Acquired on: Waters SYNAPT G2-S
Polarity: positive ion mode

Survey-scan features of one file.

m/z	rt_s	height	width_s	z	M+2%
444.162	481	7.3e3	21	-	-
208.169	481	5.5e3	29	1	-
428.187	481	2.1e3	24	-	-
283.123	481	2.0e3	29	-	-
439.100	481	1.8e3	32	-	-
385.280	481	1.5e3	24	-	-
226.144	481	8.7e2	17	-	-
181.169	481	6.9e2	49	-	-
371.224	481	6.0e2	16	-	-
200.176	481	4.7e2	21	-	-
344.031	486	3.3e3	38	-	-
212.103	486	1.7e3	21	-	-
767.925	486	1.3e3	17	-	-
230.247	486	1.3e3	41	-	-
365.157	486	1.2e3	41	-	-
486.502	486	1.1e3	34	-	-
187.957	486	9.9e2	38	-	-
124.087	486	9.6e2	24	-	-
158.996	486	7.5e2	21	-	-
305.124	486	7.1e2	21	-	-
306.306	486	6.3e2	49	-	-
658.895	489	6.3e3	21	-	-
233.063	489	5.9e3	26	-	-
511.898	489	5.5e3	26	-	-
674.868	489	4.5e3	21	-	-
174.113	489	3.6e3	21	-	-
642.921	489	3.6e3	21	-	-
284.331	489	3.3e3	110	-	-
366.901	489	3.2e3	26	-	-
821.865	489	3.1e3	17	-	-
203.931	489	3.1e3	33	-	-
805.892	489	2.9e3	21	-	-
676.867	489	2.7e3	17	-	-
823.863	489	2.0e3	17	-	-
497.921	489	2.0e3	21	-	-
660.893	489	2.0e3	21	-	-
620.927	489	1.6e3	17	-	-
527.873	489	1.5e3	17	-	-
316.982	489	1.3e3	38	-	-
612.182	489	8.7e2	29	-	-
368.423	489	7.0e2	21	-	-
785.900	489	6.8e2	17	-	-
245.074	494	8.8e3	21	-	-
348.929	494	8.5e3	26	-	-
185.960	494	7.8e3	42	-	-
495.924	494	6.4e3	26	-	-
332.956	494	5.0e3	33	-	-
281.050	494	3.5e3	29	-	-
255.145	494	3.2e3	21	-	-
473.934	494	3.1e3	33	-	-
265.154	494	2.8e3	17	-	-
636.904	494	2.8e3	22	-	-
479.952	494	2.7e3	26	-	-
641.290	494	2.2e3	22	-	-
405.105	494	2.2e3	43	-	-
489.909	494	2.1e3	38	-	-
513.896	494	2.1e3	21	-	-
350.926	494	2.1e3	34	-	-
242.158	494	2.1e3	25	-	-
807.883	494	1.9e3	29	-	-
799.875	494	1.9e3	17	-	-
607.287	494	1.8e3	21	-	-
457.962	494	1.6e3	26	-	-
598.947	494	1.5e3	17	-	-
761.210	494	1.2e3	33	-	-
663.450	494	1.0e3	38	-	-
638.902	494	1.0e3	33	-	-
644.918	494	1.0e3	17	-	-
609.301	498	8.4e3	14	-	-
521.176	498	6.2e3	21	-	-
134.118	498	4.4e3	29	-	-
593.327	498	3.6e3	22	-	-
848.981	498	3.5e3	21	-	-
169.986	498	3.5e3	45	-	-
310.972	498	2.1e3	17	-	-
247.050	498	1.1e3	21	-	-
309.044	498	8.9e2	26	-	-
188.128	503	9.2e3	16	-	-
833.011	503	4.4e3	21	-	-
435.979	503	3.6e3	17	-	-
146.027	503	2.8e3	25	-	-
374.231	503	2.7e3	17	-	-
308.217	503	2.7e3	21	1	-
326.941	503	1.9e3	41	-	-
246.181	506	9.5e3	43	1	-
398.031	506	9.4e3	17	-	-
375.223	506	8.1e3	35	1	-
795.056	506	7.8e3	21	-	-
228.098	506	7.1e3	12	-	-
523.045	506	6.5e3	17	-	-
210.113	506	5.7e3	26	-	-
273.018	506	5.6e3	17	-	-
415.998	506	5.4e3	12	-	-
455.282	506	5.3e3	21	-	-
421.183	506	5.0e3	25	-	-
571.835	506	4.7e3	26	2	-
148.004	506	4.6e3	17	-	-
833.238	506	4.4e3	45	-	-
296.112	506	4.1e3	17	-	-
188.139	506	3.2e3	30	-	-
383.228	506	3.2e3	35	-	-
188.175	506	2.8e3	12	-	-
298.186	506	2.8e3	42	-	-
826.998	506	2.6e3	16	-	-
541.017	506	2.5e3	12	-	-
168.044	510	9.9e3	12	-	-
205.068	510	9.2e3	21	-	-
157.061	510	8.4e3	12	-	-
111.055	510	8.2e3	12	-	-
158.081	510	8.2e3	25	-	-
496.338	510	6.8e3	38	1	-
553.235	510	4.8e3	21	-	-
482.199	510	4.7e3	26	-	-
796.903	510	4.6e3	30	-	-
341.122	510	4.4e3	21	-	-
123.055	510	4.4e3	17	-	-
423.233	510	3.7e3	21	-	-
170.081	510	3.7e3	30	-	-
140.070	510	3.5e3	37	-	-
520.337	510	3.5e3	30	-	-
512.210	510	3.3e3	21	-	-
128.071	510	3.2e3	25	-	-
370.152	510	3.0e3	16	-	-
243.096	510	3.0e3	21	-	-
128.107	510	3.0e3	21	-	-
411.162	510	2.8e3	56	-	-
505.773	510	2.6e3	35	2	-
524.370	510	2.6e3	30	-	-
194.117	510	2.3e3	42	-	-
426.173	510	2.3e3	12	-	-
385.149	510	2.2e3	21	-	-
815.881	510	2.2e3	21	2	-
292.117	515	7.8e3	30	-	-
371.131	515	7.4e3	25	-	-
835.372	515	6.2e3	21	1	-
130.050	515	5.3e3	51	-	-
448.257	515	4.1e3	21	-	-
483.220	515	3.5e3	16	-	-
412.159	515	3.1e3	30	-	-
579.253	515	2.9e3	21	-	-
217.119	515	2.9e3	12	-	-
184.061	515	2.8e3	38	-	-
349.139	515	2.3e3	21	-	-
166.086	515	2.2e3	56	-	-
462.268	515	2.0e3	16	-	-
568.337	515	2.0e3	25	-	-
204.032	519	5.9e3	17	-	-
184.073	519	5.3e3	30	-	-
640.268	519	4.4e3	17	-	-
126.055	519	3.5e3	30	-	-
173.092	519	2.9e3	25	-	-
544.337	519	2.4e3	30	-	-
701.408	519	1.9e3	25	-	-
350.120	524	8.1e3	21	-	-
407.075	524	7.7e3	17	-	-
366.094	524	7.4e3	26	-	-
162.076	524	7.2e3	26	-	-
430.301	524	7.1e3	17	-	-
291.070	524	6.2e3	17	-	-
342.139	524	5.5e3	17	-	-
534.294	524	5.3e3	22	-	-
385.111	524	4.6e3	17	-	-
201.087	524	3.3e3	39	-	-
159.027	524	3.1e3	17	-	-
396.184	524	3.1e3	17	-	-
355.157	524	3.1e3	17	-	-
404.285	524	2.6e3	26	-	-
438.173	524	2.5e3	17	-	-
442.169	528	7.9e3	22	-	-
182.080	528	7.1e3	21	-	-
567.384	528	5.6e3	21	-	-
246.097	528	4.9e3	21	-	-
158.129	528	4.9e3	17	-	-
240.232	528	4.2e3	60	-	-
156.066	528	4.0e3	12	-	-
342.111	528	3.6e3	39	-	-
209.092	528	3.3e3	17	-	-
518.319	528	3.2e3	26	-	-
725.319	528	2.3e3	35	-	-
268.263	528	2.1e3	56	-	-
542.163	528	2.1e3	30	-	-
350.228	528	2.0e3	37	-	-
280.118	533	6.3e3	17	-	-
260.197	533	6.1e3	42	-	-
171.149	533	4.5e3	60	-	-
249.134	533	2.8e3	34	-	-
192.123	533	2.4e3	55	-	-
308.089	533	2.2e3	21	-	-
188.176	533	2.1e3	21	-	-
484.171	536	8.6e3	17	-	-
327.113	536	6.7e3	21	-	-
370.099	536	5.3e3	21	-	-
376.976	536	3.2e3	16	-	-
451.132	536	2.9e3	16	-	-
125.017	536	2.2e3	16	-	-
236.079	540	9.8e3	21	-	-
408.055	540	9.7e3	16	1	-
171.022	540	6.8e3	16	-	-
100.022	540	6.1e3	16	-	-
255.091	540	3.1e3	42	-	-
